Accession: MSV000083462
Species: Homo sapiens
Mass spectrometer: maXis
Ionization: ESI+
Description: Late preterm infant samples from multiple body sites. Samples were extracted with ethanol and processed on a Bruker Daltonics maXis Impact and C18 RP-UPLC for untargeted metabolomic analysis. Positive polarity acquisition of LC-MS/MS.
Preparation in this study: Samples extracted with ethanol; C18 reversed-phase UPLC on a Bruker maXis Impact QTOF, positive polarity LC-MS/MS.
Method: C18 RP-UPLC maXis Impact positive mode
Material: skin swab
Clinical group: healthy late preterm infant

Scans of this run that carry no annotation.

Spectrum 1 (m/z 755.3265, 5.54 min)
253.1637/9
313.1868/8
369.1966/3
385.1947/7
409.1702/4
409.2635/10
410.2663/4
455.2106/4
515.2368/6
575.2534/8
576.2603/5
635.2847/25
636.2881/7
695.3033/48
696.3098/18
697.3061/6
753.4578/5
755.3250/100

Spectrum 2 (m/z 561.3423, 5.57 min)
125.0968/46
189.1161/24
213.1191/28
227.1325/52
245.1449/29
249.1529/25
261.1154/32
351.2225/26
361.2057/24
363.2261/25
371.2160/23
377.2418/23
383.3073/28
421.2667/23
447.2859/28
503.3106/24
505.3222/28
559.3387/100

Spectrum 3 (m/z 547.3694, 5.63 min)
107.0870/5
125.0996/17
171.1063/7
189.1132/10
217.1453/8
227.1336/8
233.0843/18
261.1159/6
335.2292/7
337.1122/100
338.1161/19
349.1997/5
369.2287/5
387.2440/15
388.2534/6
431.2899/7
511.2072/7
545.3610/39

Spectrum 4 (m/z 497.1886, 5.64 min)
97.1039/2
119.0881/2
133.0946/2
157.0892/2
173.0986/2
233.0844/19
234.0867/4
261.1148/3
285.0652/2
381.1021/19
382.1017/4
494.3308/2
495.2665/2
495.3056/4
497.1891/100

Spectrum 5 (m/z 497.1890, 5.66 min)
107.0875/1
129.0539/1
149.0625/2
233.0844/31
234.0882/4
235.0920/1
247.0931/1
261.1129/2
277.0731/2
305.1096/3
345.2049/1
351.1897/1
375.1454/1
381.0464/1
381.1014/32
382.1076/6
495.3016/2
497.1886/100

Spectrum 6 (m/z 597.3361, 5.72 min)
107.0874/3
121.1019/3
125.0987/3
171.1086/3
183.1009/3
189.1163/4
211.1010/7
227.1347/7
369.2014/3
387.2100/2
407.0608/3
409.2284/20
410.2383/4
437.2247/8
594.3418/9
594.4293/3
595.3617/34
597.3375/100

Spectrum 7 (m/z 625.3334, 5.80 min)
331.9618/1
351.9675/1
393.9789/3
413.9847/2
415.9821/1
437.2235/3
455.9994/2
476.0064/3
477.9999/5
540.0179/11
541.0220/2
558.0269/4
622.0421/100
623.0451/25
625.3323/11

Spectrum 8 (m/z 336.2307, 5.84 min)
123.0808/9
164.1183/10
195.1035/28
215.0292/10
231.0957/8
247.0960/17
276.2394/15
277.2231/10
294.2489/42
336.2300/100

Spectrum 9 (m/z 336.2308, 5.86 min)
105.0361/16
133.1039/15
149.0664/28
195.1037/17
215.0264/20
247.0907/13
276.2410/13
294.2496/25
336.2289/100

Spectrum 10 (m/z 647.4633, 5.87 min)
149.0645/2
331.1935/1
333.2113/2
335.2274/100
336.2311/18
337.1124/64
337.1816/1
337.2406/11
338.1168/8
338.2488/2
355.1885/5
369.2056/1
645.3705/1

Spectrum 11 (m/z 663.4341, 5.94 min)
229.0822/9
231.0962/8
247.0917/29
261.1080/5
287.1240/4
335.2287/15
337.1109/7
351.1922/25
351.2198/12
352.1932/4
353.2067/9
365.1723/6
369.2039/100
370.2075/23
371.2176/12
387.2143/29
661.4139/5
663.4294/23

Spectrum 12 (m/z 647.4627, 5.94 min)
149.0623/2
331.1969/3
332.2001/2
333.2131/4
335.1593/1
335.2276/100
336.2311/20
337.1122/70
337.2402/8
338.1143/8
338.2365/1
353.2279/1
355.1865/1
369.2029/2
645.3672/1

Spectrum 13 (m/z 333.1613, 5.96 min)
95.0506/1
105.0356/30
106.0393/2
149.0632/100
150.0670/10
160.9948/2
179.0058/4
197.0172/6
215.0286/11
229.0807/1
247.0927/2
267.0606/2
285.0715/2

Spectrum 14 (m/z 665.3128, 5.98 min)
149.0629/6
229.0816/11
231.0947/6
247.0910/36
261.1070/9
334.1046/15
337.1108/9
351.1919/37
352.1982/8
353.0871/41
353.2096/9
354.0878/7
367.1873/6
369.2044/100
370.2061/17
371.2191/18
387.2141/23
665.3140/21

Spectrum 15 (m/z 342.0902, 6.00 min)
95.0515/6
105.0356/100
106.0387/10
149.0631/71
150.0664/9
150.9873/22
163.0792/6
168.9985/12
177.0043/5
194.9773/6
195.0164/13
212.9899/18
220.9945/4
230.9999/7
239.0055/24
265.0195/8
283.0327/25
284.0394/4

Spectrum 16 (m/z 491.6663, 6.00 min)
105.0352/28
106.0386/2
149.0629/52
150.0662/6
179.0057/3
197.0170/6
215.0280/9
267.0606/6
273.0838/2
285.0713/7
334.1039/100
335.1067/14
345.0722/4
371.0893/13
372.0933/2
389.1003/8
475.1176/29
476.1205/8

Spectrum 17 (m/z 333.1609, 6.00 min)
105.0354/32
106.0386/3
149.0629/100
150.0664/11
160.9947/2
179.0062/4
197.0172/7
215.0279/10
267.0605/1
285.0708/2

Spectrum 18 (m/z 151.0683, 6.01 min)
77.0397/20
78.0428/2
95.0507/30
96.0546/3
105.0370/100
106.0400/15
107.0409/1
149.0627/18

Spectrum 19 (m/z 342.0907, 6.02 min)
77.0390/3
105.0355/100
106.0392/6
149.0625/67
150.0660/6
150.9880/21
163.0793/10
168.9989/10
177.0047/4
194.9775/4
195.0139/7
212.9899/18
220.9968/4
231.0001/6
239.0052/17
257.0167/4
265.0191/7
283.0317/21

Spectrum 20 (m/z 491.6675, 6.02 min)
105.0354/30
106.0386/2
149.0630/53
150.0666/6
179.0063/3
197.0165/6
215.0279/10
267.0607/5
273.0844/3
285.0716/8
334.1042/100
335.1070/12
336.1010/3
345.0735/4
371.0891/12
389.1010/8
475.1173/27
476.1213/7

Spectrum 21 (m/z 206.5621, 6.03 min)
77.0412/19
95.0495/30
105.0369/94
106.0396/12
150.9869/16
160.9944/34
168.9964/12
179.0056/53
197.0162/100

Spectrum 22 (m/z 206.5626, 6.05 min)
56.9668/6
95.0518/15
105.0359/100
117.0020/8
150.9867/17
160.9947/8
179.0063/37
197.0172/81

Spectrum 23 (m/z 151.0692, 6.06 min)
77.0394/21
78.0430/2
95.0509/34
96.0545/3
105.0373/100
106.0398/15
149.0628/18

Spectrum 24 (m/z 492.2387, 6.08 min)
105.0356/29
149.0634/48
150.0666/5
179.0065/2
197.0172/5
215.0281/8
267.0595/5
273.0857/2
285.0714/7
334.1046/100
335.1069/11
336.1010/2
345.0732/3
371.0898/10
372.0952/3
389.1002/9
475.1182/25
476.1224/8

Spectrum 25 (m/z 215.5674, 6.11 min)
56.9668/8
77.0397/12
95.0502/17
105.0358/100
106.0380/7
160.9964/20
179.0058/77
184.0090/8
197.0165/98
202.0226/6

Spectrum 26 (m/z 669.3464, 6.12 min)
149.0630/7
334.1064/8
337.1141/6
353.0872/32
353.2070/8
354.0880/6
355.0882/4
355.2251/14
369.2036/4
371.2191/23
372.2190/6
373.2346/100
374.2386/21
389.2314/6
391.2463/35
392.2469/5
667.3331/6
669.3430/22

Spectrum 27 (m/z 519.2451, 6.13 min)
105.0351/28
149.0628/46
150.0657/5
197.0169/8
215.0277/7
267.0599/6
285.0724/7
334.1035/100
335.1072/11
353.1796/6
353.6742/3
371.0880/13
389.0985/8
475.1169/24
476.1210/6
493.1286/16
494.1338/6
517.3254/8

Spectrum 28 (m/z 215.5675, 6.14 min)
77.0396/17
95.0511/21
105.0365/94
117.0047/7
160.9934/26
179.0064/64
197.0180/100
198.0224/9
202.0224/6

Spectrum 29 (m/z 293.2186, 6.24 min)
81.0708/7
95.0496/9
95.0881/3
105.0365/4
107.0883/4
109.0670/4
121.0667/4
133.1024/4
135.1244/4
145.1052/6
151.1159/74
152.1172/4
163.1144/4
165.0960/3
165.1317/8
197.0166/4
215.0318/5
293.2202/100

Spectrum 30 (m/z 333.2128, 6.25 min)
95.0522/3
105.0356/30
149.0628/100
150.0658/15
165.0600/2
215.0287/6
247.0900/2
249.0739/3
333.2136/5
